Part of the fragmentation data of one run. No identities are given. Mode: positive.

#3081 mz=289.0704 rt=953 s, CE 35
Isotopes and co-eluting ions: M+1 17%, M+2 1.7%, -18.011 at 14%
mz, Intensity
127.061, 30
135.042, 82
139.008, 53
151.018, 53
162.918, 49
179.004, 15
259.049, 14
261.088, 91
262.205, 12
271.077, 100
272.090, 6

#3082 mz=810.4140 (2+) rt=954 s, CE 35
mz, Intensity
308.271, 5
456.204, 4
665.895, 12
666.535, 10
680.084, 77
681.077, 13
722.743, 21
728.018, 5
736.421, 100
737.049, 86
738.087, 9
788.193, 20
789.023, 6
793.099, 8
793.976, 6
801.795, 40
802.511, 13
994.400, 5
1065.402, 12
1066.447, 7
1164.480, 27
1165.466, 20
1166.543, 6
1221.522, 12
1222.570, 7

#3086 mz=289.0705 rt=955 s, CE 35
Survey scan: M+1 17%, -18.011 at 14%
mz, Intensity
123.041, 16
127.032, 32
135.076, 75
139.027, 49
151.028, 47
162.911, 46
170.118, 5
171.162, 5
179.067, 16
242.972, 5
246.986, 4
259.109, 11
261.089, 92
262.126, 8
271.024, 100
272.064, 6

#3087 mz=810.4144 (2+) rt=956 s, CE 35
mz, Intensity
665.800, 5
666.532, 9
679.780, 26
680.510, 28
722.552, 12
736.585, 100
737.591, 18
788.070, 14
789.030, 5
793.261, 5
794.134, 4
801.736, 25
802.447, 7
994.490, 5
1065.395, 6
1066.484, 4
1164.473, 19
1165.498, 12
1221.472, 6
1222.531, 5

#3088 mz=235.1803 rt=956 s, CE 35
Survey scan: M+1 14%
mz, Intensity
86.089, 100
87.085, 44
166.065, 32
219.218, 5

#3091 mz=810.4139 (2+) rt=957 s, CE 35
mz, Intensity
666.091, 17
667.017, 4
680.102, 77
680.942, 13
681.576, 6
722.668, 20
727.699, 5
736.377, 100
737.052, 87
738.043, 7
787.766, 11
788.532, 20
793.493, 10
801.354, 8
802.083, 39
994.344, 6
1065.388, 12
1066.445, 7
1164.512, 27
1165.490, 17
1166.433, 7
1221.435, 11
1222.618, 8

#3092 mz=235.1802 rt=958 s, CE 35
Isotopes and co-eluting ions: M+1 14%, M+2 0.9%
mz, Intensity
86.062, 100
87.098, 6
218.120, 5

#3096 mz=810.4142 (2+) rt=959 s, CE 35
mz, Intensity
456.214, 4
666.117, 20
680.089, 73
680.898, 11
681.561, 7
722.676, 19
723.564, 5
727.728, 6
736.398, 100
737.058, 86
738.058, 8
787.877, 13
788.585, 13
793.084, 8
794.123, 7
801.852, 40
802.592, 7
994.368, 6
995.326, 4
1065.441, 11
1066.443, 5
1164.478, 29
1165.538, 18
1166.554, 5
1221.473, 11
1222.523, 8

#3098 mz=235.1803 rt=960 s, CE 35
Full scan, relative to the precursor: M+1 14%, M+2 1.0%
mz, Intensity
86.086, 100
87.079, 51
151.124, 4
166.095, 30

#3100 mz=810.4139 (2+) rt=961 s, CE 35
mz, Intensity
666.124, 14
680.022, 46
681.073, 10
722.419, 7
723.175, 7
736.594, 100
737.637, 15
788.088, 15
793.655, 7
801.735, 13
1065.540, 8
1164.455, 19
1165.474, 13
1166.468, 4
1221.567, 7
1222.543, 5

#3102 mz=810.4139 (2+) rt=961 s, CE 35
mz, Intensity
666.034, 13
680.062, 45
681.046, 10
722.645, 13
736.603, 100
737.576, 18
788.119, 16
793.627, 6
801.799, 25
802.598, 4
994.363, 4
1065.422, 8
1164.490, 17
1165.488, 10
1166.455, 4
1221.449, 7
1222.483, 4

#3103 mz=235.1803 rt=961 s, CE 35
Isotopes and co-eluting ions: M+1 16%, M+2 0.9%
mz, Intensity
86.059, 100
87.102, 5

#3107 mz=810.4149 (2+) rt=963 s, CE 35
mz, Intensity
665.894, 8
666.584, 8
679.867, 30
680.550, 28
722.647, 12
736.606, 100
737.565, 17
788.056, 15
793.270, 4
801.782, 11
994.349, 4
1065.419, 8
1066.450, 4
1164.486, 18
1165.512, 11
1166.518, 4
1221.527, 7
1222.631, 5

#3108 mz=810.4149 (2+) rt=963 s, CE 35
mz, Intensity
665.758, 6
666.571, 8
680.045, 55
681.087, 11
722.379, 7
723.080, 7
736.575, 100
737.559, 29
787.768, 9
788.567, 9
793.258, 5
801.781, 25
802.505, 9
994.429, 4
1065.363, 8
1066.473, 4
1164.492, 22
1165.523, 10
1221.493, 9
1222.518, 6

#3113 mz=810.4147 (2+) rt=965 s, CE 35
mz, Intensity
665.758, 8
666.581, 9
679.760, 31
680.516, 33
722.344, 7
723.013, 7
736.568, 100
737.556, 16
787.795, 9
788.581, 11
793.347, 5
801.936, 15
994.417, 5
1065.383, 8
1066.451, 4
1164.442, 18
1165.476, 11
1166.477, 5
1221.493, 9
1222.574, 5

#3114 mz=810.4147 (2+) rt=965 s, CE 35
mz, Intensity
666.091, 12
679.768, 28
680.603, 29
722.626, 13
736.591, 100
737.587, 16
787.852, 11
788.462, 7
793.135, 5
794.081, 5
801.779, 23
802.510, 6
994.439, 5
1065.409, 8
1066.475, 5
1164.425, 17
1165.544, 11
1166.537, 5
1221.604, 7
1222.517, 5

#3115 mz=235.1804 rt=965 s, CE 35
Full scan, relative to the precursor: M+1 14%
mz, Intensity
86.068, 100

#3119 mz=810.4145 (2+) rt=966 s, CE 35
mz, Intensity
308.255, 5
666.110, 23
667.036, 4
679.797, 42
680.510, 48
681.431, 5
722.347, 14
723.093, 14
727.723, 7
736.381, 100
737.055, 91
738.033, 6
787.830, 16
788.563, 11
793.351, 6
794.077, 7
801.863, 29
994.463, 8
995.367, 4
1065.480, 14
1066.481, 9
1164.435, 29
1165.482, 21
1166.560, 7
1221.480, 11
1222.603, 8

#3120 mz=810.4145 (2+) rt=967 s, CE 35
mz, Intensity
308.265, 4
665.949, 12
666.621, 9
680.081, 62
681.044, 16
722.324, 7
722.940, 9
723.570, 5
727.694, 5
728.548, 5
736.296, 77
737.099, 100
787.895, 11
788.629, 13
793.232, 8
794.093, 6
801.779, 33
802.536, 10
994.459, 7
1065.434, 10
1066.502, 7
1164.420, 30
1165.484, 17
1166.618, 9
1221.490, 11
1222.564, 6

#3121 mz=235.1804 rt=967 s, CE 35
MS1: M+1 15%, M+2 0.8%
mz, Intensity
86.055, 100
87.116, 6

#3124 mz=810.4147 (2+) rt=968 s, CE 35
mz, Intensity
308.087, 4
456.312, 4
666.047, 25
666.955, 5
680.062, 86
681.012, 19
722.626, 18
723.517, 6
736.384, 100
737.032, 83
737.937, 10
788.054, 24
789.099, 6
793.477, 9
794.336, 5
801.755, 25
994.428, 7
1065.388, 12
1066.404, 9
1164.436, 32
1165.512, 18
1166.558, 7
1221.464, 14
1222.510, 9

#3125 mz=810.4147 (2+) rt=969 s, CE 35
mz, Intensity
665.883, 8
666.582, 9
679.810, 25
680.515, 31
722.658, 11
736.604, 100
737.579, 19
787.850, 11
788.731, 9
801.822, 26
802.438, 5
1065.501, 8
1066.503, 4
1164.520, 15
1165.472, 12
1221.527, 7
1222.550, 5

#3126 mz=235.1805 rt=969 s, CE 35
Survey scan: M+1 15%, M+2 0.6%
mz, Intensity
86.023, 100
87.059, 6

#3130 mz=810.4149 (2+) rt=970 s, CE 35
mz, Intensity
666.081, 12
680.084, 47
681.054, 11
722.641, 14
736.595, 100
737.563, 16
788.053, 16
793.541, 7
801.792, 11
1065.402, 8
1066.451, 5
1164.450, 18
1165.485, 11
1221.519, 7
1222.507, 5

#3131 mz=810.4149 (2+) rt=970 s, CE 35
mz, Intensity
308.307, 6
456.172, 5
666.046, 20
667.107, 4
680.126, 90
680.987, 12
681.607, 5
722.384, 12
723.037, 12
727.579, 5
736.374, 100
737.065, 98
738.138, 11
787.862, 11
788.548, 16
789.497, 5
792.735, 4
793.572, 11
801.392, 11
802.086, 45
994.388, 6
1065.434, 12
1066.485, 7
1164.430, 29
1165.558, 19
1166.500, 8
1221.390, 11
1222.542, 8

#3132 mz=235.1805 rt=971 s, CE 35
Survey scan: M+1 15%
mz, Intensity
86.067, 100
87.071, 5

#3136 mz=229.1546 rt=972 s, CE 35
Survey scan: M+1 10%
mz, Intensity
86.092, 5
116.024, 100
117.135, 5
211.153, 5
212.079, 4

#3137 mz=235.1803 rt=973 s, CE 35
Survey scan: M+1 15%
mz, Intensity
86.063, 100
87.032, 7

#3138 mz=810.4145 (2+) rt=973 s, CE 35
mz, Intensity
665.810, 6
666.522, 11
680.145, 54
681.021, 8
722.677, 13
736.185, 8
736.871, 100
788.107, 14
788.923, 7
793.292, 5
801.806, 33
802.540, 29
994.439, 4
1065.373, 7
1066.427, 6
1164.510, 17
1165.506, 15
1166.484, 4
1221.482, 7
1222.495, 7

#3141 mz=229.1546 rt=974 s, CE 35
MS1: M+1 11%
mz, Intensity
116.073, 100
117.036, 5
211.149, 4

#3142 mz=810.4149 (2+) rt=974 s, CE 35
mz, Intensity
665.845, 8
666.662, 7
679.834, 33
680.577, 26
681.446, 4
722.595, 12
736.562, 100
737.518, 22
787.838, 10
788.610, 8
793.155, 5
801.368, 4
802.003, 26
1065.463, 8
1066.493, 4
1164.469, 18
1165.493, 12
1221.471, 7
1222.519, 5

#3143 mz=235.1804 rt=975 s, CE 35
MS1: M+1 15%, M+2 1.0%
mz, Intensity
86.051, 100
87.081, 51
151.034, 5
166.149, 33

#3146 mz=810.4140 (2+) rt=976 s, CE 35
mz, Intensity
666.107, 12
680.076, 50
681.099, 9
722.632, 11
736.186, 14
736.826, 100
788.052, 12
793.132, 6
794.096, 5
802.027, 13
1065.430, 8
1164.487, 18
1165.505, 12
1166.492, 4
1221.543, 7
1222.498, 5

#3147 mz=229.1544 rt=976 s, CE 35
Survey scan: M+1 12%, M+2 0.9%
mz, Intensity
86.076, 6
116.037, 100
117.050, 4

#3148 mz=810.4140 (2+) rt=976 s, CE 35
mz, Intensity
308.217, 4
666.112, 19
680.080, 75
681.033, 19
722.674, 21
723.642, 4
727.699, 7
728.788, 4
736.366, 99
737.088, 100
738.061, 12
787.854, 11
788.516, 15
793.223, 10
801.383, 6
802.017, 46
994.369, 6
1065.445, 13
1066.486, 8
1164.403, 32
1165.499, 20
1166.511, 7
1221.501, 12
1222.559, 8

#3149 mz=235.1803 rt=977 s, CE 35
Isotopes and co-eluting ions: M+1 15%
mz, Intensity
86.039, 100
87.096, 51
150.997, 5
166.098, 33

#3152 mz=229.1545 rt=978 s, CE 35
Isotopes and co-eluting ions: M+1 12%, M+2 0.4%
mz, Intensity
86.107, 5
116.023, 100
117.069, 5

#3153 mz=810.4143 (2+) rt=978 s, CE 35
mz, Intensity
308.312, 5
456.233, 5
666.068, 19
667.090, 5
680.053, 84
681.034, 19
722.668, 20
723.661, 6
736.337, 100
736.947, 65
737.568, 33
787.814, 18
788.643, 16
793.505, 7
794.427, 5
801.783, 37
802.572, 14
994.344, 8
995.362, 4
1065.480, 14
1066.504, 9
1164.409, 31
1165.497, 18
1166.457, 5
1221.438, 10
1222.505, 8

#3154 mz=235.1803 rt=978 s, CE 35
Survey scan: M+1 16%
mz, Intensity
86.077, 100
87.050, 55
151.067, 6
166.088, 39

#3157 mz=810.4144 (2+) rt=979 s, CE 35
mz, Intensity
665.815, 8
666.620, 7
679.835, 29
680.633, 32
722.636, 12
736.595, 100
737.559, 17
787.845, 8
788.563, 8
793.109, 5
801.733, 12
1065.397, 7
1066.456, 4
1164.496, 20
1165.476, 10
1221.504, 8
1222.577, 5

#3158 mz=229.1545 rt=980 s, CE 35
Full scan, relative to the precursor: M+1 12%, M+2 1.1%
mz, Intensity
116.019, 100
117.065, 6

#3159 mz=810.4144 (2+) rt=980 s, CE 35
mz, Intensity
666.105, 11
679.841, 25
680.568, 25
722.424, 5
723.079, 8
736.669, 100
737.601, 18
788.097, 15
793.367, 5
801.791, 22
802.599, 7
994.374, 4
1065.450, 8
1066.457, 4
1164.509, 17
1165.498, 12
1166.579, 4
1221.525, 7
1222.581, 4

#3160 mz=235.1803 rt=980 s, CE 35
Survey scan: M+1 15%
mz, Intensity
86.067, 100
87.053, 54
166.090, 37

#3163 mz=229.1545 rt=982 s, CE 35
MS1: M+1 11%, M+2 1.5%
mz, Intensity
115.996, 100
117.049, 5

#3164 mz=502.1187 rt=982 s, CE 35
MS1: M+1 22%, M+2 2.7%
mz, Intensity
153.060, 6
322.911, 100
339.903, 20
484.137, 11

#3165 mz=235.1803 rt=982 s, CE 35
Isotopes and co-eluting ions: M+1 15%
mz, Intensity
86.075, 100
87.096, 49
166.087, 33

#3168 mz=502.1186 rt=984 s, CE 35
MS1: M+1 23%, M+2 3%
mz, Intensity
153.111, 6
322.358, 15
322.973, 100
339.893, 21
484.332, 10

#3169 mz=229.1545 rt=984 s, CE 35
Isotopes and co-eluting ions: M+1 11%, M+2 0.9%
mz, Intensity
86.058, 6
116.062, 100
117.049, 5
211.126, 6

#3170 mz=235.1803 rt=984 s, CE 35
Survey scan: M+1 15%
mz, Intensity
86.043, 100
87.059, 56
166.166, 31

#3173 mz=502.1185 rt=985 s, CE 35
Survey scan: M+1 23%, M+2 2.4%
mz, Intensity
153.125, 6
322.863, 100
340.055, 17
484.245, 10

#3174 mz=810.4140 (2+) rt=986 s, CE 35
mz, Intensity
666.053, 13
680.082, 51
681.124, 10
722.346, 4
723.036, 7
728.161, 4
736.109, 6
736.752, 100
787.769, 9
788.538, 10
793.146, 6
801.958, 10
1065.455, 7
1066.479, 4
1164.447, 18
1165.469, 11
1221.424, 7
1222.473, 5

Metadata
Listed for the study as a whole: Jatropha curcas, blank sample
Instrument: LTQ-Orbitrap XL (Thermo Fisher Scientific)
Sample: isolate: KDRI2022_SE15_JC0002; dev stage: stage 2; tissue: fruit; organism: Jatropha curcas
Dataset: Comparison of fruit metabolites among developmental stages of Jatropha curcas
